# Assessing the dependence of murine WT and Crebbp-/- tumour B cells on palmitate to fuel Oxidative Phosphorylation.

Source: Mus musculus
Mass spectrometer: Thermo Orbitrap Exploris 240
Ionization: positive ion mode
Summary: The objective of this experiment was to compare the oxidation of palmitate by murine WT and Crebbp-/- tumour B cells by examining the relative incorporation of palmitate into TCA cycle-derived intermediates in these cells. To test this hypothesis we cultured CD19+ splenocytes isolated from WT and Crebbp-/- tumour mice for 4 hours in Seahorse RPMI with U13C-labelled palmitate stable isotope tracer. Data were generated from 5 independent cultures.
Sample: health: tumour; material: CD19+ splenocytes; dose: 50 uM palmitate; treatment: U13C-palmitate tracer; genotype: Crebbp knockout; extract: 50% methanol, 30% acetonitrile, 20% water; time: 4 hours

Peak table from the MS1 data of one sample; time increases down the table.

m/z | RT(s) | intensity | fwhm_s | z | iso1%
250.051 | 106 | 1.1e6 | 27 | - | -
323.175 | 106 | 3.5e5 | 16 | - | -
212.053 | 106 | 2.3e5 | 9 | - | -
126.103 | 106 | 2.2e5 | 22 | - | -
427.154 | 106 | 1.6e5 | 13 | - | -
340.123 | 106 | 1.2e5 | 7 | - | -
245.150 | 106 | 1.2e5 | 23 | - | -
146.081 | 106 | 1.1e5 | 18 | - | -
291.069 | 106 | 1.1e5 | 14 | - | -
232.118 | 106 | 6.3e4 | 19 | - | -
216.066 | 106 | 2.1e5 | 21 | - | -
208.133 | 106 | 1.5e5 | 24 | - | -
659.252 | 106 | 1.0e5 | 5 | - | -
139.018 | 106 | 8.4e4 | 22 | - | -
339.170 | 106 | 6.8e4 | 11 | - | -
550.709 | 107 | 4.4e5 | 13 | 2 | 41
614.368 | 107 | 1.3e5 | 5 | - | -
123.040 | 107 | 1.1e5 | 20 | - | -
165.102 | 107 | 7.5e4 | 6 | - | -
372.319 | 107 | 6.1e4 | 57 | - | -
424.187 | 108 | 6.8e5 | 27 | - | -
461.139 | 108 | 2.9e5 | 14 | - | -
445.667 | 108 | 2.3e5 | 8 | - | -
214.102 | 108 | 2.3e5 | 22 | - | -
634.271 | 108 | 1.8e5 | 15 | - | -
128.082 | 108 | 1.6e5 | 20 | - | -
275.091 | 108 | 1.1e5 | 18 | - | -
638.243 | 108 | 9.5e4 | 6 | - | -
592.386 | 108 | 8.5e4 | 14 | - | -
72.917 | 108 | 8.2e4 | 10 | - | -
119.090 | 108 | 7.0e4 | 13 | - | -
192.138 | 109 | 1.0e6 | 29 | - | -
388.342 | 109 | 1.1e5 | 30 | - | -
219.142 | 109 | 1.0e5 | 18 | - | -
256.059 | 109 | 9.3e4 | 29 | - | -
426.182 | 109 | 7.4e4 | 6 | - | -
84.044 | 109 | 6.2e4 | 24 | - | -
339.621 | 110 | 3.8e5 | 24 | - | -
396.216 | 110 | 1.1e5 | 30 | - | -
166.975 | 110 | 6.7e4 | 27 | - | -
162.076 | 110 | 6.3e4 | 10 | - | -
103.087 | 111 | 1.5e5 | 7 | - | -
274.274 | 111 | 1.3e5 | 23 | - | -
838.560 | 111 | 1.2e5 | 19 | - | -
251.054 | 111 | 8.0e4 | 24 | - | -
220.145 | 111 | 7.9e4 | 12 | - | -
253.216 | 111 | 7.4e4 | 16 | - | -
662.572 | 111 | 5.9e4 | 16 | - | -
613.866 | 112 | 1.3e5 | 15 | - | -
212.034 | 112 | 9.7e4 | 29 | - | -
252.049 | 112 | 9.5e4 | 21 | - | -
271.165 | 112 | 8.4e4 | 29 | - | -
212.110 | 112 | 8.3e4 | 19 | - | -
127.087 | 112 | 6.6e4 | 23 | - | -
805.556 | 112 | 6.3e4 | 6 | - | -
185.128 | 113 | 1.1e6 | 29 | - | -
813.659 | 113 | 2.1e5 | 31 | 1 | 29
149.023 | 113 | 6.8e4 | 40 | - | -
371.316 | 114 | 2.7e5 | 59 | - | -
777.562 | 114 | 6.5e4 | 13 | - | -
525.375 | 115 | 5.3e5 | 5 | - | -
218.139 | 115 | 2.7e5 | 16 | - | -
343.296 | 115 | 2.6e5 | 4 | - | -
110.060 | 115 | 1.3e5 | 26 | - | -
510.356 | 115 | 1.3e5 | 7 | - | -
522.356 | 115 | 1.1e5 | 5 | - | -
239.149 | 115 | 1.0e5 | 7 | - | -
419.316 | 115 | 9.7e4 | 62 | - | -
380.174 | 115 | 8.3e4 | 5 | - | -
300.202 | 115 | 7.8e4 | 8 | - | -
839.564 | 115 | 7.7e4 | 18 | - | -
725.532 | 115 | 6.0e4 | 10 | - | -
783.638 | 115 | 5.8e4 | 9 | - | -
181.026 | 116 | 2.7e5 | 18 | - | -
97.040 | 116 | 5.8e4 | 39 | - | -
194.118 | 117 | 1.3e6 | 16 | - | -
212.090 | 117 | 4.9e5 | 17 | - | -
261.088 | 117 | 6.1e4 | 22 | - | -
179.126 | 117 | 5.5e4 | 6 | - | -
198.052 | 118 | 1.4e5 | 14 | - | -
450.194 | 118 | 9.2e4 | 24 | - | -
427.154 | 118 | 6.0e4 | 8 | - | -
813.548 | 118 | 6.0e4 | 27 | - | -
808.513 | 118 | 5.9e4 | 12 | - | -
123.055 | 118 | 8.3e5 | 5 | - | -
509.185 | 118 | 9.3e4 | 15 | - | -
239.106 | 119 | 4.3e5 | 27 | - | -
812.653 | 119 | 3.4e5 | 30 | - | -
170.092 | 119 | 6.0e4 | 17 | - | -
298.097 | 120 | 3.1e5 | 18 | - | -
332.331 | 120 | 1.6e5 | 20 | - | -
812.544 | 120 | 1.2e5 | 30 | - | -
840.575 | 120 | 9.1e4 | 30 | 1 | 67
212.136 | 121 | 6.0e4 | 16 | - | -
467.147 | 121 | 5.6e4 | 17 | - | -
312.363 | 121 | 5.6e4 | 14 | - | -
186.222 | 122 | 6.1e4 | 28 | - | -
788.544 | 123 | 1.9e5 | 42 | 1 | 50
212.107 | 123 | 6.9e4 | 18 | - | -
134.081 | 123 | 5.6e4 | 19 | - | -
255.232 | 125 | 7.2e4 | 156 | - | -
162.076 | 125 | 6.2e4 | 32 | - | -
333.335 | 127 | 5.9e4 | 19 | - | -
762.529 | 128 | 9.4e4 | 43 | 1 | 51
327.008 | 129 | 9.0e4 | 46 | - | -
124.059 | 130 | 6.6e4 | 19 | - | -
304.300 | 130 | 1.6e5 | 12 | 1 | 28
103.087 | 130 | 1.6e5 | 6 | - | -
85.076 | 130 | 1.6e5 | 6 | - | -
170.081 | 132 | 6.3e4 | 23 | - | -
204.123 | 136 | 6.6e4 | 35 | - | -
195.123 | 137 | 7.7e4 | 9 | - | -
85.076 | 138 | 8.1e5 | 4 | - | -
103.087 | 138 | 5.3e5 | 6 | - | -
74.060 | 138 | 4.6e5 | 4 | - | -
285.185 | 138 | 6.2e4 | 30 | - | -
405.200 | 139 | 2.4e5 | 43 | - | -
104.107 | 139 | 1.1e5 | 26 | - | -
182.085 | 141 | 1.5e5 | 16 | - | -
297.243 | 141 | 1.1e5 | 52 | - | -
241.216 | 141 | 8.5e4 | 56 | - | -
85.076 | 142 | 1.0e6 | 4 | - | -
241.155 | 142 | 3.3e5 | 272 | - | -
269.211 | 142 | 1.2e5 | 208 | - | -
276.196 | 143 | 2.7e5 | 47 | - | -
199.169 | 143 | 6.4e4 | 33 | - | -
225.185 | 143 | 5.7e4 | 35 | - | -
100.112 | 144 | 3.6e5 | 32 | - | -
86.097 | 144 | 1.9e5 | 25 | - | -
185.117 | 144 | 8.1e4 | 29 | - | -
280.170 | 144 | 6.8e4 | 30 | - | -
283.263 | 144 | 6.3e4 | 33 | - | -
151.123 | 145 | 1.7e5 | 21 | - | -
269.248 | 145 | 9.2e4 | 143 | - | -
317.186 | 145 | 6.1e4 | 32 | - | -
197.154 | 145 | 5.5e4 | 37 | - | -
353.207 | 146 | 1.3e5 | 108 | - | -
315.123 | 146 | 1.1e5 | 38 | - | -
239.201 | 146 | 5.7e4 | 38 | - | -
98.071 | 147 | 1.3e6 | 5 | - | -
103.087 | 147 | 1.2e6 | 5 | - | -
74.060 | 147 | 9.2e5 | 4 | - | -
101.071 | 147 | 8.7e5 | 4 | - | -
137.107 | 147 | 4.4e5 | 21 | - | -
122.071 | 147 | 2.8e5 | 6 | - | -
99.055 | 147 | 2.8e5 | 4 | - | -
97.076 | 147 | 2.0e5 | 4 | - | -
332.186 | 147 | 1.8e5 | 51 | - | -
128.082 | 147 | 1.5e5 | 3 | - | -
140.082 | 147 | 1.4e5 | 4 | - | -
117.066 | 147 | 1.2e5 | 5 | - | -
126.103 | 147 | 1.1e5 | 3 | - | -
758.222 | 147 | 1.0e5 | 35 | 1 | 62
198.128 | 147 | 8.1e4 | 34 | - | -
223.169 | 147 | 6.9e4 | 77 | - | -
253.180 | 147 | 6.6e4 | 53 | - | -
343.154 | 148 | 1.6e5 | 45 | - | -
282.279 | 148 | 1.4e5 | 13 | - | -
686.201 | 148 | 8.8e4 | 24 | - | -
146.083 | 148 | 7.9e4 | 12 | - | -
300.290 | 149 | 5.6e5 | 14 | 1 | 22
384.221 | 149 | 2.5e5 | 153 | - | -
316.343 | 149 | 1.4e5 | 13 | - | -
146.980 | 149 | 1.2e5 | 15 | - | -
251.185 | 149 | 9.4e4 | 24 | - | -
181.122 | 149 | 8.0e4 | 96 | - | -
570.458 | 149 | 7.2e4 | 20 | - | -
316.069 | 149 | 5.9e4 | 36 | - | -
267.232 | 149 | 5.6e4 | 30 | - | -
611.185 | 150 | 1.8e5 | 61 | - | -
241.180 | 150 | 1.3e5 | 40 | - | -
331.202 | 150 | 1.3e5 | 30 | - | -
232.112 | 150 | 1.2e5 | 30 | - | -
212.143 | 150 | 1.1e5 | 23 | - | -
226.159 | 150 | 1.0e5 | 28 | - | -
161.103 | 150 | 8.9e4 | 7 | - | -
331.186 | 150 | 7.6e4 | 22 | - | -
364.342 | 150 | 6.8e4 | 23 | - | -
271.118 | 150 | 6.2e4 | 11 | - | -
344.228 | 150 | 6.2e4 | 18 | - | -
426.241 | 150 | 5.9e4 | 21 | - | -
680.481 | 150 | 5.9e4 | 30 | - | -
319.154 | 150 | 5.7e4 | 20 | - | -
227.128 | 150 | 5.6e4 | 21 | - | -
812.674 | 151 | 3.3e5 | 21 | - | -
229.143 | 151 | 6.5e4 | 23 | - | -
816.695 | 151 | 5.6e4 | 12 | - | -
98.071 | 152 | 7.0e5 | 4 | - | -
101.071 | 152 | 5.4e5 | 4 | - | -
124.087 | 152 | 5.0e5 | 6 | - | -
178.159 | 152 | 4.1e5 | 24 | - | -
101.035 | 152 | 1.9e5 | 9 | - | -
257.165 | 152 | 1.6e5 | 37 | - | -
394.353 | 152 | 1.5e5 | 28 | - | -
350.327 | 152 | 1.4e5 | 33 | - | -
685.204 | 152 | 1.4e5 | 27 | - | -
255.196 | 152 | 1.2e5 | 42 | - | -
215.128 | 152 | 1.1e5 | 12 | - | -
181.026 | 152 | 9.3e4 | 11 | - | -
363.192 | 152 | 8.6e4 | 21 | - | -
80.037 | 152 | 5.9e4 | 121 | - | -
388.254 | 152 | 5.6e4 | 13 | - | -
536.166 | 153 | 6.8e5 | 18 | 1 | 38
365.207 | 153 | 5.7e5 | 46 | 1 | 19
719.629 | 153 | 3.7e5 | 13 | 1 | 23
165.147 | 153 | 2.1e5 | 18 | - | -
151.131 | 153 | 1.9e5 | 19 | - | -
332.149 | 153 | 1.3e5 | 84 | - | -
162.104 | 153 | 1.2e5 | 9 | - | -
78.175 | 153 | 1.2e5 | 13 | - | -
360.181 | 153 | 1.1e5 | 43 | - | -
734.680 | 153 | 1.1e5 | 11 | - | -
266.233 | 153 | 9.9e4 | 27 | - | -
408.369 | 153 | 9.3e4 | 13 | - | -
272.222 | 153 | 6.4e4 | 55 | - | -
492.187 | 153 | 6.4e4 | 29 | - | -
328.202 | 153 | 6.3e4 | 35 | - | -
298.274 | 153 | 6.3e4 | 13 | - | -
94.065 | 153 | 5.8e4 | 19 | - | -
725.557 | 153 | 5.7e4 | 14 | - | -
198.053 | 153 | 5.5e4 | 8 | - | -
249.206 | 154 | 4.9e5 | 25 | 1 | 17
735.683 | 154 | 4.6e5 | 14 | - | -
130.086 | 154 | 4.5e5 | 6 | - | -
388.197 | 154 | 2.6e5 | 9 | - | -
174.128 | 154 | 2.5e5 | 16 | - | -
243.149 | 154 | 2.1e5 | 28 | - | -
111.055 | 154 | 2.0e5 | 12 | - | -
165.102 | 154 | 1.8e5 | 26 | - | -
170.096 | 154 | 1.6e5 | 11 | - | -
146.084 | 154 | 1.4e5 | 7 | - | -
701.560 | 154 | 1.3e5 | 11 | 1 | 36
189.139 | 154 | 9.5e4 | 17 | - | -
283.227 | 154 | 8.9e4 | 60 | - | -
468.390 | 154 | 8.9e4 | 26 | - | -
336.311 | 154 | 8.5e4 | 16 | - | -
211.133 | 154 | 8.2e4 | 31 | - | -
420.332 | 154 | 6.8e4 | 17 | - | -
405.223 | 154 | 6.7e4 | 17 | - | -
133.079 | 154 | 6.6e4 | 35 | - | -
478.171 | 154 | 6.2e4 | 19 | - | -
257.150 | 154 | 7.4e5 | 54 | 1 | 14
193.134 | 154 | 3.3e5 | 10 | - | -
684.203 | 154 | 2.5e5 | 23 | - | -
297.160 | 154 | 2.3e5 | 29 | - | -
815.691 | 154 | 2.0e5 | 23 | - | -
172.072 | 154 | 2.0e5 | 7 | - | -
90.055 | 154 | 1.6e5 | 8 | - | -
370.186 | 154 | 1.4e5 | 16 | - | -
227.164 | 154 | 1.4e5 | 34 | - | -
239.149 | 154 | 1.4e5 | 18 | - | -
612.181 | 154 | 1.2e5 | 25 | - | -
308.197 | 154 | 1.2e5 | 30 | - | -
238.092 | 154 | 8.2e4 | 20 | - | -
526.432 | 154 | 8.0e4 | 38 | - | -
380.337 | 154 | 7.6e4 | 31 | - | -
208.170 | 154 | 7.3e4 | 18 | - | -
117.102 | 154 | 7.1e4 | 53 | - | -
251.091 | 154 | 6.5e4 | 51 | - | -
496.421 | 154 | 6.4e4 | 26 | - | -
832.241 | 154 | 6.1e4 | 18 | - | -
90.410 | 154 | 5.7e4 | 17 | - | -
479.260 | 154 | 5.7e4 | 10 | - | -
85.076 | 155 | 7.0e5 | 4 | - | -
123.092 | 155 | 6.1e5 | 11 | - | -
221.170 | 155 | 5.1e5 | 6 | 2 | 30
401.248 | 155 | 3.7e5 | 32 | - | -
195.123 | 155 | 3.2e5 | 14 | - | -
144.982 | 155 | 2.2e5 | 12 | - | -
538.162 | 155 | 2.0e5 | 18 | - | -
318.170 | 155 | 1.9e5 | 21 | - | -
428.373 | 155 | 1.6e5 | 6 | - | -
254.150 | 155 | 1.6e5 | 7 | - | -
438.379 | 155 | 1.6e5 | 26 | - | -
251.103 | 155 | 1.5e5 | 27 | - | -
424.363 | 155 | 9.7e4 | 28 | - | -
675.544 | 155 | 9.6e4 | 7 | - | -
452.395 | 155 | 8.6e4 | 27 | - | -
82.053 | 155 | 8.5e4 | 44 | - | -
300.202 | 155 | 8.0e4 | 16 | - | -
258.206 | 155 | 7.0e4 | 22 | - | -
225.148 | 155 | 6.9e4 | 54 | - | -
148.112 | 155 | 6.5e4 | 17 | - | -
285.181 | 155 | 5.7e4 | 19 | - | -
392.207 | 155 | 5.7e4 | 24 | - | -
416.396 | 156 | 9.9e5 | 4 | - | -
244.191 | 156 | 9.7e5 | 4 | - | -
707.428 | 156 | 8.1e5 | 5 | 1 | 31
226.180 | 156 | 7.5e5 | 4 | - | -
313.176 | 156 | 7.1e5 | 17 | 1 | 28
735.460 | 156 | 6.7e5 | 4 | - | -
168.123 | 156 | 5.6e5 | 4 | - | -
438.298 | 156 | 5.2e5 | 4 | - | -
336.181 | 156 | 4.7e5 | 19 | 1 | 18
371.327 | 156 | 3.8e5 | 4 | - | -
546.354 | 156 | 3.6e5 | 5 | - | -
426.358 | 156 | 3.0e5 | 5 | - | -
285.290 | 156 | 2.7e5 | 5 | - | -
110.060 | 156 | 2.5e5 | 5 | - | -
240.171 | 156 | 2.4e5 | 6 | - | -
538.387 | 156 | 2.2e5 | 4 | - | -
272.113 | 156 | 1.9e5 | 4 | - | -
544.340 | 156 | 1.9e5 | 4 | - | -
162.128 | 156 | 1.8e5 | 6 | - | -
421.233 | 156 | 1.5e5 | 24 | - | -
213.149 | 156 | 1.2e5 | 40 | - | -
289.139 | 156 | 1.1e5 | 34 | - | -
195.138 | 156 | 9.2e4 | 54 | - | -
225.112 | 156 | 8.9e4 | 10 | - | -
229.199 | 156 | 8.6e4 | 30 | - | -
354.191 | 156 | 7.6e4 | 22 | - | -
410.218 | 156 | 7.3e4 | 31 | - | -
267.195 | 156 | 6.5e4 | 64 | - | -
211.144 | 156 | 6.1e4 | 29 | - | -
237.185 | 156 | 6.0e4 | 45 | - | -
454.293 | 157 | 9.7e5 | 4 | - | -
372.311 | 157 | 9.3e5 | 4 | - | -
214.253 | 157 | 9.0e5 | 3 | - | -
512.394 | 157 | 8.9e5 | 4 | - | -
202.180 | 157 | 8.6e5 | 3 | - | -
232.118 | 157 | 6.8e5 | 4 | - | -
244.133 | 157 | 6.7e5 | 4 | - | -
466.329 | 157 | 5.9e5 | 3 | - | -
318.359 | 157 | 5.7e5 | 5 | - | -
440.314 | 157 | 5.1e5 | 3 | - | -
260.128 | 157 | 4.6e5 | 3 | - | -
508.377 | 157 | 4.2e5 | 4 | - | -
242.284 | 157 | 4.2e5 | 4 | - | -
518.322 | 157 | 4.1e5 | 4 | - | -
183.102 | 157 | 3.8e5 | 4 | - | -
237.123 | 157 | 3.7e5 | 3 | - | -
124.087 | 157 | 3.5e5 | 4 | - | -
480.345 | 157 | 3.4e5 | 5 | - | -
201.112 | 157 | 3.4e5 | 3 | - | -
392.192 | 157 | 3.2e5 | 4 | - | -
212.164 | 157 | 3.2e5 | 6 | - | -
288.144 | 157 | 3.1e5 | 18 | - | -
226.107 | 157 | 3.0e5 | 5 | - | -
256.166 | 157 | 3.0e5 | 6 | - | -
251.139 | 157 | 2.9e5 | 4 | - | -
398.327 | 157 | 2.9e5 | 4 | - | -
126.091 | 157 | 2.9e5 | 5 | - | -
316.285 | 157 | 2.8e5 | 5 | - | -
225.123 | 157 | 2.8e5 | 5 | - | -
202.107 | 157 | 2.7e5 | 4 | - | -
180.102 | 157 | 2.5e5 | 4 | - | -
230.175 | 157 | 2.4e5 | 4 | - | -
246.134 | 157 | 2.4e5 | 4 | - | -
210.113 | 157 | 2.3e5 | 6 | - | -
261.121 | 157 | 2.2e5 | 6 | - | -
399.213 | 157 | 2.1e5 | 4 | - | -
244.118 | 157 | 2.0e5 | 8 | - | -
83.060 | 157 | 2.0e5 | 42 | - | -
295.165 | 157 | 2.0e5 | 4 | - | -
209.128 | 157 | 2.0e5 | 4 | - | -
284.295 | 157 | 1.7e5 | 5 | - | -
166.086 | 157 | 1.7e5 | 3 | - | -
224.092 | 157 | 1.6e5 | 4 | - | -
208.097 | 157 | 1.6e5 | 5 | - | -
196.097 | 157 | 1.6e5 | 3 | - | -
227.139 | 157 | 1.6e5 | 6 | - | -
286.201 | 157 | 1.5e5 | 17 | - | -
216.159 | 157 | 1.5e5 | 7 | - | -
265.118 | 157 | 1.4e5 | 25 | - | -
277.155 | 157 | 1.4e5 | 6 | - | -
217.107 | 157 | 1.4e5 | 6 | - | -
574.318 | 157 | 1.4e5 | 3 | - | -
272.186 | 157 | 1.4e5 | 6 | - | -
199.133 | 157 | 1.4e5 | 9 | - | -
197.129 | 157 | 1.3e5 | 4 | - | -
199.097 | 157 | 1.3e5 | 4 | - | -
181.134 | 157 | 1.3e5 | 17 | - | -
111.092 | 157 | 1.3e5 | 9 | - | -
184.097 | 157 | 1.2e5 | 6 | - | -
211.108 | 157 | 1.2e5 | 4 | - | -
294.134 | 157 | 1.2e5 | 24 | - | -
268.154 | 157 | 1.2e5 | 5 | - | -
300.144 | 157 | 1.2e5 | 8 | - | -
312.326 | 157 | 1.1e5 | 41 | - | -
374.181 | 157 | 1.1e5 | 6 | - | -
330.264 | 157 | 1.1e5 | 4 | - | -
183.113 | 157 | 1.1e5 | 6 | - | -
200.128 | 157 | 1.0e5 | 6 | - | -
174.112 | 157 | 9.9e4 | 11 | - | -
197.117 | 157 | 9.9e4 | 11 | - | -
125.071 | 157 | 9.6e4 | 7 | - | -
227.128 | 157 | 9.5e4 | 5 | - | -
283.165 | 157 | 9.5e4 | 14 | - | -
182.118 | 157 | 9.2e4 | 8 | - | -
342.202 | 157 | 9.2e4 | 8 | - | -
299.160 | 157 | 9.1e4 | 20 | - | -
182.081 | 157 | 8.9e4 | 9 | - | -
314.269 | 157 | 8.3e4 | 59 | - | -
213.112 | 157 | 8.2e4 | 8 | - | -
195.113 | 157 | 7.7e4 | 15 | - | -
260.186 | 158 | 1.1e6 | 5 | - | -
304.212 | 158 | 1.0e6 | 4 | - | -
188.092 | 158 | 9.2e5 | 3 | - | -
312.239 | 158 | 7.9e5 | 3 | - | -
113.071 | 158 | 5.8e5 | 5 | - | -
